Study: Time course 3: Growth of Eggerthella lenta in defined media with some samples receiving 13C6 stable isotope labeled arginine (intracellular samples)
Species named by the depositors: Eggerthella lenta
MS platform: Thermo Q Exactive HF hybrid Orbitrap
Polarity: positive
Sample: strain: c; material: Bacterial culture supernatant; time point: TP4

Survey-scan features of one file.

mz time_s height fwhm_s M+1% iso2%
123.079 10 2.8e5 3 - -
214.090 10 1.1e5 3 - -
123.079 20 6.2e4 1 - -
214.090 20 4.1e4 3 - -
123.079 30 4.2e4 1 - -
213.213 62 3.9e5 6 - -
114.956 63 6.5e5 4 - -
274.202 63 6.4e5 2 - -
244.867 63 6.1e5 3 - -
182.962 63 5.8e5 3 - -
116.972 63 5.3e5 4 - -
96.972 63 4.9e5 7 - -
98.969 63 4.8e5 14 - -
112.956 63 4.8e5 14 - -
390.798 63 4.5e5 3 - -
366.799 63 4.3e5 3 - -
100.957 63 3.7e5 6 - -
536.728 63 3.5e5 4 - -
318.228 63 3.4e5 3 - -
357.824 63 3.1e5 4 - -
142.956 63 3.0e5 9 - -
505.750 63 2.9e5 4 - -
71.971 63 2.4e5 4 - -
154.967 63 2.4e5 3 - -
174.128 63 1.9e5 3 - -
139.112 63 1.8e5 6 - -
301.285 63 7.0e5 2 - -
291.885 63 6.2e5 4 - -
111.968 63 5.6e5 14 - -
133.960 63 5.6e5 4 - -
278.196 63 5.5e5 2 - -
138.092 63 4.7e5 5 - -
107.086 63 4.4e5 3 - -
96.961 63 4.2e5 10 - -
182.975 63 4.0e5 2 - -
145.979 63 4.0e5 14 - -
473.265 63 3.3e5 2 - -
124.087 63 3.2e5 3 - -
181.123 63 3.2e5 5 - -
316.797 63 3.2e5 3 - -
107.070 63 3.0e5 7 - -
299.269 63 2.9e5 2 - -
393.286 63 2.9e5 4 - -
314.015 63 2.8e5 9 - -
196.179 63 2.3e5 13 - -
413.374 64 6.5e5 2 - -
175.148 64 4.6e5 4 - -
121.101 64 3.8e5 4 - -
224.186 64 3.7e5 3 - -
101.060 64 2.3e5 5 - -
130.967 64 2.2e5 4 - -
95.086 65 6.6e5 6 - -
193.159 65 6.0e5 2 - -
141.954 65 5.0e5 6 - -
105.070 65 3.7e5 5 - -
328.121 65 3.0e5 2 - -
136.076 65 2.3e5 5 - -
197.154 65 3.9e5 2 - -
179.143 65 3.0e5 2 - -
225.149 65 1.4e5 2 - -
246.170 66 4.3e5 5 - -
309.228 66 6.9e5 2 - -
274.201 66 5.7e5 2 - -
183.102 66 3.9e5 3 - -
211.133 66 3.4e5 3 - -
268.212 66 2.1e5 4 - -
416.374 67 7.2e5 2 - -
97.065 67 7.0e5 3 - -
258.207 67 6.9e5 3 - -
312.363 67 6.9e5 2 - -
227.164 67 6.8e5 3 - -
423.359 67 6.7e5 2 - -
430.389 67 6.5e5 2 - -
286.274 67 6.3e5 2 - -
210.171 67 6.1e5 2 - -
233.167 67 5.3e5 3 - -
73.065 67 5.1e5 3 - -
202.180 67 5.1e5 2 - -
117.091 67 5.0e5 3 - -
109.101 67 5.0e5 5 - -
182.191 67 4.8e5 2 - -
370.368 67 4.6e5 2 - -
448.233 67 4.4e5 2 - -
182.976 67 4.1e5 6 - -
111.020 67 3.8e5 4 - -
270.316 67 3.7e5 2 - -
163.991 67 3.7e5 3 - -
84.081 67 3.7e5 4 - -
424.363 67 3.6e5 2 - -
155.107 67 3.6e5 3 - -
214.972 67 3.2e5 6 - -
141.091 67 3.1e5 6 - -
209.154 67 3.1e5 2 - -
115.075 67 3.1e5 5 - -
364.233 67 2.9e5 3 - -
183.985 67 2.8e5 7 - -
111.081 67 2.8e5 2 - -
208.170 67 2.7e5 2 - -
129.959 67 2.7e5 16 - -
100.510 67 2.5e5 6 - -
137.096 67 2.5e5 6 - -
336.239 67 1.9e5 6 - -
181.993 67 1.8e5 20 - -
112.018 67 1.6e5 4 - -
170.118 68 6.0e5 8 - -
130.159 68 5.8e5 3 - -
99.512 68 5.7e5 6 - -
111.044 68 5.5e5 2 - -
592.373 68 5.0e5 2 - -
97.514 68 4.6e5 4 - -
182.995 68 4.4e5 7 - -
114.055 68 4.2e5 8 - -
453.369 68 4.1e5 2 40 -
182.993 68 3.8e5 5 - -
105.045 68 3.5e5 11 - -
184.134 68 3.5e5 5 - -
99.014 68 3.3e5 3 - -
272.295 68 3.3e5 3 - -
275.233 68 3.3e5 2 - -
128.071 68 3.3e5 5 - -
95.049 68 3.2e5 10 - -
112.076 68 2.8e5 5 - -
185.983 68 2.7e5 13 - -
87.004 68 2.6e5 3 - -
496.422 68 2.5e5 2 - -
131.107 68 2.3e5 2 - -
110.522 68 2.1e5 3 - -
86.060 68 2.1e5 10 - -
77.037 68 1.8e5 11 - -
114.964 68 1.8e5 15 - -
155.974 68 1.4e5 10 - -
210.059 68 5.8e5 8 - -
170.027 68 2.6e5 10 - -
143.082 69 1.3e5 2 - -
120.104 69 1.2e5 9 - -
223.155 69 4.0e5 4 - -
90.055 69 3.9e5 23 - -
192.138 69 2.9e5 97 - -
144.975 69 2.7e5 9 - -
166.098 69 2.1e5 3 - -
136.062 69 1.6e5 5 - -
74.085 69 1.2e5 18 - -
113.071 69 1.1e5 10 - -
102.055 69 1.1e5 4 - -
97.040 69 9.0e4 8 - -
214.109 69 5.8e5 13 - -
214.036 69 4.2e5 5 - -
120.081 69 3.0e5 12 - -
306.902 69 1.5e5 9 - -
314.850 69 1.5e5 11 - -
328.233 69 1.2e5 2 - -
139.996 69 1.1e5 21 - -
145.014 69 1.0e5 15 - -
84.045 69 8.6e4 3 - -
70.942 69 7.5e4 28 - -
262.877 69 7.5e4 5 - -
337.330 69 7.3e4 2 - -
355.877 70 3.0e5 4 - -
198.149 70 2.9e5 3 - -
216.160 70 2.6e5 3 - -
277.861 70 1.3e5 6 - -
133.927 70 1.2e5 7 - -
119.090 70 7.4e4 6 - -
214.071 71 5.8e5 7 - -
148.133 71 2.2e5 6 - -
115.087 71 2.2e5 11 - -
182.154 71 2.0e5 3 - -
144.950 71 1.0e5 15 - -
501.807 71 9.9e4 4 - -
540.725 71 7.2e4 4 - -
190.979 71 1.1e5 10 - -
247.864 71 1.0e5 5 - -
201.865 71 8.4e4 6 - -
143.154 72 7.2e5 4 - -
108.081 72 6.6e5 4 - -
238.228 72 5.9e5 4 - -
141.954 72 4.2e5 6 - -
184.181 72 3.6e5 4 - -
127.123 72 3.3e5 3 - -
378.814 72 2.9e5 6 - -
196.159 72 2.6e5 30 - -
213.197 72 2.6e5 4 - -
171.186 72 2.5e5 4 - -
211.181 72 2.3e5 5 - -
160.133 72 1.9e5 3 - -
128.118 72 1.9e5 4 - -
539.726 72 1.8e5 4 - -
97.076 72 1.8e5 7 - -
165.139 72 1.6e5 7 - -
153.139 72 1.6e5 5 - -
651.681 72 1.4e5 5 - -
103.131 72 1.4e5 13 - -
391.796 72 1.3e5 5 - -
313.144 72 1.3e5 5 - -
148.112 72 1.2e5 17 - -
201.976 72 1.2e5 7 - -
266.259 72 1.2e5 14 - -
154.159 72 1.1e5 9 - -
127.980 72 1.1e5 5 - -
393.795 72 1.1e5 6 - -
